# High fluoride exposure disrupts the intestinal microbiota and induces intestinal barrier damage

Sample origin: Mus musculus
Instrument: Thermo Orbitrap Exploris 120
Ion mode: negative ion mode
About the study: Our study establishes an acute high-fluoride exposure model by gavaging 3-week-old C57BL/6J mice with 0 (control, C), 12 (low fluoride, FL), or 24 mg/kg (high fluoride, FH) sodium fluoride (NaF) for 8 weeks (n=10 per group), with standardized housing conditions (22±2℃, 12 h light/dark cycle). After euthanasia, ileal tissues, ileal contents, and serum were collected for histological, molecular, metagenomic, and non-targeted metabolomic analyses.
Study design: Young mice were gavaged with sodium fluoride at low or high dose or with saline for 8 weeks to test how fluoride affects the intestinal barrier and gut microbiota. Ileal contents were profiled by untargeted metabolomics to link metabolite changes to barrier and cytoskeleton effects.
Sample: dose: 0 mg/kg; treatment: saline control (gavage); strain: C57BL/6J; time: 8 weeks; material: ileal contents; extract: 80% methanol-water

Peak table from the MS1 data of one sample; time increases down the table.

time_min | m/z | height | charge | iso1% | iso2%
7.43 | 508.2755 | 5.3e5 | - | - | -
7.44 | 121.9993 | 1.6e6 | - | - | -
7.44 | 438.7836 | 1.3e6 | 1 | 25 | -
7.44 | 364.7831 | 5.5e5 | - | - | -
7.44 | 624.2236 | 2.7e6 | - | - | -
7.45 | 91.0035 | 2.7e6 | - | - | -
7.46 | 512.2681 | 6.4e5 | - | - | -
7.46 | 149.9942 | 6.3e5 | - | - | -
7.46 | 221.0850 | 1.5e6 | 2 | 24 | -
7.47 | 134.8944 | 3.9e6 | - | - | -
7.47 | 136.8914 | 1.2e6 | - | - | -
7.47 | 625.2263 | 9.8e5 | - | - | -
7.47 | 305.6258 | 6.4e5 | - | - | -
7.47 | 289.6166 | 5.0e5 | - | - | -
7.48 | 280.6216 | 1.3e6 | 2 | 27 | -
7.48 | 279.6138 | 5.3e5 | - | - | -
7.48 | 199.8507 | 3.7e6 | 1 | 22 | 6
7.48 | 246.8635 | 1.5e6 | - | - | -
7.48 | 201.8587 | 1.2e6 | - | - | -
7.48 | 257.8561 | 1.2e6 | - | - | -
7.48 | 161.9133 | 5.9e5 | - | - | -
7.48 | 235.8274 | 5.6e5 | - | - | -
7.48 | 256.8459 | 5.1e5 | - | - | -
7.49 | 217.8536 | 2.8e6 | - | - | -
7.49 | 214.8590 | 1.2e6 | - | - | -
7.49 | 494.7887 | 9.8e5 | 1 | 27 | -
7.49 | 299.7757 | 7.9e5 | - | - | -
7.49 | 198.8641 | 5.4e5 | - | - | -
7.49 | 235.8197 | 5.4e5 | - | - | -
7.49 | 414.7083 | 5.4e5 | 1 | 35 | -
7.49 | 464.7084 | 5.2e5 | - | - | -
7.49 | 488.6331 | 5.1e5 | 1 | 45 | 43
7.49 | 118.9267 | 3.0e6 | - | - | -
7.49 | 91.0035 | 2.8e6 | - | - | -
7.49 | 261.8505 | 2.7e6 | - | - | -
7.49 | 416.7029 | 2.6e6 | 1 | 34 | 22
7.49 | 234.8195 | 2.4e6 | - | - | -
7.49 | 346.5788 | 2.1e6 | 2 | 56 | -
7.49 | 314.7833 | 1.6e6 | 1 | 16 | -
7.49 | 288.8582 | 1.3e6 | - | - | -
7.49 | 244.8483 | 1.0e6 | - | - | -
7.49 | 466.7939 | 9.5e5 | - | - | -
7.49 | 236.8167 | 7.6e5 | - | - | -
7.49 | 253.7935 | 6.8e5 | - | - | -
7.49 | 260.1083 | 6.8e5 | - | - | -
7.49 | 112.9854 | 2.4e6 | - | - | -
7.49 | 305.1241 | 1.9e6 | - | - | -
7.49 | 280.8244 | 1.1e6 | 1 | 19 | 40
7.49 | 462.7081 | 8.4e5 | - | - | -
7.49 | 434.7134 | 8.2e5 | 1 | 29 | -
7.49 | 306.7492 | 7.6e5 | 1 | 29 | 43
7.49 | 255.7906 | 5.0e5 | - | - | -
7.50 | 197.8076 | 1.3e6 | - | - | -
7.50 | 195.8106 | 1.1e6 | - | - | -
7.50 | 317.6402 | 1.0e6 | - | - | -
7.50 | 199.8047 | 7.0e5 | - | - | -
7.50 | 163.8970 | 2.1e6 | - | - | -
7.50 | 153.8683 | 5.4e5 | - | - | -
7.51 | 119.9073 | 1.2e6 | - | - | -
7.51 | 165.8941 | 7.0e5 | - | - | -
7.51 | 188.9328 | 6.5e5 | - | - | -
7.51 | 362.7830 | 6.3e5 | - | - | -
7.52 | 287.6112 | 1.1e6 | 2 | 35 | -
7.52 | 286.6034 | 5.0e5 | - | - | -
7.52 | 294.6009 | 1.0e6 | 2 | 34 | -
7.53 | 295.6087 | 4.0e6 | 2 | 30 | -
7.53 | 407.7804 | 7.0e5 | - | - | -
7.53 | 334.8628 | 5.1e5 | - | - | -
7.54 | 336.8581 | 3.6e6 | - | - | -
7.54 | 228.0095 | 1.0e6 | 2 | 25 | -
7.54 | 102.9486 | 8.4e5 | - | - | -
7.55 | 199.9964 | 2.1e6 | 2 | 16 | -
7.55 | 694.1651 | 1.6e6 | 1 | 34 | -
7.55 | 207.9938 | 7.3e5 | - | - | -
7.55 | 511.7915 | 7.6e5 | - | - | -
7.55 | 482.7885 | 6.0e5 | - | - | -
7.55 | 656.7137 | 5.7e5 | - | - | -
7.58 | 308.8641 | 5.2e5 | - | - | -
7.58 | 326.8293 | 6.8e5 | - | - | -
7.59 | 453.7856 | 5.3e5 | - | - | -
7.60 | 180.8994 | 9.2e5 | - | - | -
7.60 | 132.8676 | 7.2e5 | - | - | -
7.60 | 134.8650 | 5.4e5 | - | - | -
7.61 | 206.9724 | 6.3e5 | - | - | -
7.72 | 96.9599 | 1.1e6 | - | - | -
7.74 | 75.0086 | 1.0e6 | - | - | -
7.76 | 96.9599 | 1.3e6 | - | - | -
7.84 | 75.0086 | 1.1e6 | - | - | -
7.89 | 96.9601 | 1.7e6 | - | - | -
7.90 | 75.0086 | 1.1e6 | - | - | -
7.95 | 87.0086 | 1.0e6 | - | - | -
7.96 | 75.0086 | 1.1e6 | - | - | -
